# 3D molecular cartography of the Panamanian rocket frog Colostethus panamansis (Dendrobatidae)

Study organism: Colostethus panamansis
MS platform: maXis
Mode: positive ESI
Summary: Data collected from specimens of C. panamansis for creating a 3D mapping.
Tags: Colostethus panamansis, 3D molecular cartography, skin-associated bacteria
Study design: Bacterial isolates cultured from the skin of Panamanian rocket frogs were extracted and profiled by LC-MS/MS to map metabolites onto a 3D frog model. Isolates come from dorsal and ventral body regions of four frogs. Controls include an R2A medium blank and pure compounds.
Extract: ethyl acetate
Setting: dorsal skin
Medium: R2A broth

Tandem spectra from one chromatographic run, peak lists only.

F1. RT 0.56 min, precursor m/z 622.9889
**s, above 20% of base peak** 393.969; 455.986; 475.993; 477.989; 540.005; 558.016
**m, 5-20%** 291.937; 331.953; 351.958; 413.976; 415.971; 457.979; 478.988; 541.007
**w, below 5%** 287.949; 289.943; 290.927; 373.961

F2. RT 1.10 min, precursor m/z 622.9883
**s, above 20% of base peak** 393.969; 475.994; 477.989; 540.006; 558.017
**m, 5-20%** 289.943; 291.939; 329.956; 331.954; 351.959; 353.955; 413.977; 415.970; 455.987; 457.985; 541.006
**w, below 5%** 125.991; 287.947

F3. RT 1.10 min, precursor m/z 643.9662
**s, above 20% of base peak** 147.074; 333.902; 337.067; 371.795; 398.432; 445.376; 455.950; 480.807; 487.952; 491.931; 503.872; 586.770; 638.778

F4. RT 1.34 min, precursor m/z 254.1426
**s, above 20% of base peak** 167.117; 195.113; 197.127
**m, 5-20%** 98.060; 125.071; 169.135; 194.129; 196.117

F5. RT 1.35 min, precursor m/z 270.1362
**s, above 20% of base peak** 183.110; 210.121; 211.106
**m, 5-20%** 123.055; 141.062; 142.068; 165.107; 182.129; 192.111; 208.964; 212.111
**w, below 5%** 122.088; 148.093; 165.953; 166.101; 193.106; 207.149; 240.966

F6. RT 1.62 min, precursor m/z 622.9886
**s, above 20% of base peak** 477.990; 540.006; 558.016
**m, 5-20%** 289.945; 290.929; 331.953; 351.961; 393.970; 413.976; 415.971; 455.987; 457.982; 475.992; 541.008
**w, below 5%** 269.936; 287.947; 333.949; 478.993

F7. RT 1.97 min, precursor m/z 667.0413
**s, above 20% of base peak** 622.029
**m, 5-20%** 540.002; 623.029

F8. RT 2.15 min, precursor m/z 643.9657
**s, above 20% of base peak** 334.879; 343.054; 455.980; 505.515; 521.820; 595.967; 602.019

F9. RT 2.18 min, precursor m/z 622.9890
**s, above 20% of base peak** 393.970; 477.988; 540.005; 558.017
**m, 5-20%** 289.943; 331.953; 351.962; 353.954; 413.975; 415.973; 455.987; 457.982; 475.993; 541.008
**w, below 5%** 329.959; 478.988

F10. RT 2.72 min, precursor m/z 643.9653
**s, above 20% of base peak** 443.786; 459.959; 460.764; 464.981; 539.993; 595.101; 602.028; 605.781

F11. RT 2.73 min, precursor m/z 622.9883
**s, above 20% of base peak** 393.970; 475.992; 477.988; 540.006; 558.018
**m, 5-20%** 289.944; 329.960; 331.953; 351.962; 413.977; 415.972; 455.986; 457.981; 541.009
**w, below 5%** 287.946; 291.937; 333.950; 559.020

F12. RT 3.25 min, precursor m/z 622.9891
**s, above 20% of base peak** 393.970; 475.994; 477.990; 540.006; 558.019
**m, 5-20%** 289.942; 331.955; 351.960; 395.963; 413.977; 415.973; 455.986; 457.982; 541.009
**w, below 5%** 269.936; 290.928; 349.964; 373.965

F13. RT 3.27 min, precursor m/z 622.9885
**s, above 20% of base peak** 393.970; 477.990; 540.006; 558.015
**m, 5-20%** 289.942; 331.954; 351.961; 413.975; 415.972; 455.987; 457.980; 475.993; 478.985; 541.009
**w, below 5%** 287.944; 395.965; 559.023

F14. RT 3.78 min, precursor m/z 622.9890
**s, above 20% of base peak** 475.992; 477.989; 540.006; 558.015
**m, 5-20%** 289.942; 291.939; 331.954; 351.960; 393.969; 395.967; 413.975; 415.972; 455.987; 457.983; 541.008
**w, below 5%** 269.938; 329.959; 478.988

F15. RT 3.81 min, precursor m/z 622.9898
**s, above 20% of base peak** 393.970; 475.994; 477.989; 540.007; 558.017
**m, 5-20%** 289.939; 331.953; 351.960; 413.977; 415.972; 455.987; 457.984; 541.008; 559.020
**w, below 5%** 274.933; 333.948; 353.956; 373.963

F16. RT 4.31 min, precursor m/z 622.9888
**s, above 20% of base peak** 475.993; 477.989; 540.005; 558.016
**m, 5-20%** 289.944; 331.952; 351.959; 373.961; 393.969; 413.976; 415.972; 455.986; 457.983; 478.988; 541.009
**w, below 5%** 269.936; 291.938; 353.953

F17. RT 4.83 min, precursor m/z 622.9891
**s, above 20% of base peak** 393.971; 477.989; 540.006; 558.016
**m, 5-20%** 289.945; 331.952; 351.959; 373.964; 413.975; 415.971; 455.988; 457.985; 475.993; 541.010
**w, below 5%** 269.935; 333.950; 395.968; 478.987

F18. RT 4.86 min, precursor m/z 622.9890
**s, above 20% of base peak** 455.987; 475.994; 477.988; 540.005; 558.015
**m, 5-20%** 269.935; 289.943; 290.929; 331.953; 351.958; 353.957; 393.970; 413.976; 415.972; 457.977; 541.008
**w, below 5%** 309.951; 373.967

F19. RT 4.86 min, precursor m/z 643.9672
**s, above 20% of base peak** 474.838; 504.756; 557.730; 573.714; 602.035

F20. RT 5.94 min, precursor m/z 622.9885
**s, above 20% of base peak** 393.970; 455.985; 475.994; 477.989; 540.005; 558.017
**m, 5-20%** 289.947; 331.953; 351.959; 353.954; 413.976; 415.972; 541.007
**w, below 5%** 395.963; 457.984

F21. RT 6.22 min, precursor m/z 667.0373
**s, above 20% of base peak** 622.028
**m, 5-20%** 540.003; 558.024; 623.031
**w, below 5%** 477.987

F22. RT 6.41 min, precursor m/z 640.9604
**s, above 20% of base peak** 231.050; 314.903; 474.865; 476.017; 549.241; 602.013; 610.943

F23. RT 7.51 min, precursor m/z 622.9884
**s, above 20% of base peak** 393.970; 475.993; 477.989; 540.006; 558.016
**m, 5-20%** 289.941; 290.927; 331.952; 351.960; 413.976; 415.972; 455.986; 457.985; 541.010
**w, below 5%** 269.936; 291.940; 478.989; 559.019

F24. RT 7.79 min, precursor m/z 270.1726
**s, above 20% of base peak** 183.149; 211.143
**m, 5-20%** 98.061; 138.126; 141.101; 166.121; 184.152; 212.148
**w, below 5%** 168.102; 169.086; 253.164

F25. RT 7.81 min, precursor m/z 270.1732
**s, above 20% of base peak** 183.148; 211.144
**m, 5-20%** 98.060; 110.063; 138.128; 141.102; 166.121; 212.146; 226.142; 253.169; 256.979
**w, below 5%** 113.105; 139.132

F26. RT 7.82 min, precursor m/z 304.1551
**s, above 20% of base peak** 200.108; 217.132; 245.126
**m, 5-20%** 98.058; 120.078; 130.064; 153.064; 172.111; 175.085; 201.111; 218.138; 246.128; 259.153
**w, below 5%** 146.063; 176.088; 244.141

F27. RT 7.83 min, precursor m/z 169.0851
**s, above 20% of base peak** 96.085; 123.089; 133.019; 134.013; 141.104; 151.022; 152.020; 152.997
**m, 5-20%** 98.060; 114.951; 122.993; 137.072; 149.987; 153.021; 154.070; 156.997

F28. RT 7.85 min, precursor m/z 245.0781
**s, above 20% of base peak** 181.097; 182.097; 227.039
**m, 5-20%** 125.075; 126.075; 126.093; 129.037; 133.991; 153.095; 172.051; 174.097; 184.958; 186.078; 192.061; 203.920; 214.926; 228.032; 229.026

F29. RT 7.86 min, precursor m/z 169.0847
**s, above 20% of base peak** 114.956; 124.076; 133.012; 138.990; 141.107; 147.965; 151.026; 152.999; 153.026

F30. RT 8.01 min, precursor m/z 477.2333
**s, above 20% of base peak** 294.168; 432.205; 433.212
**m, 5-20%** 103.123; 112.078; 113.071; 167.078; 191.102; 237.120; 267.181; 276.159; 380.186; 390.163; 418.186; 427.169; 432.128; 434.186; 475.243
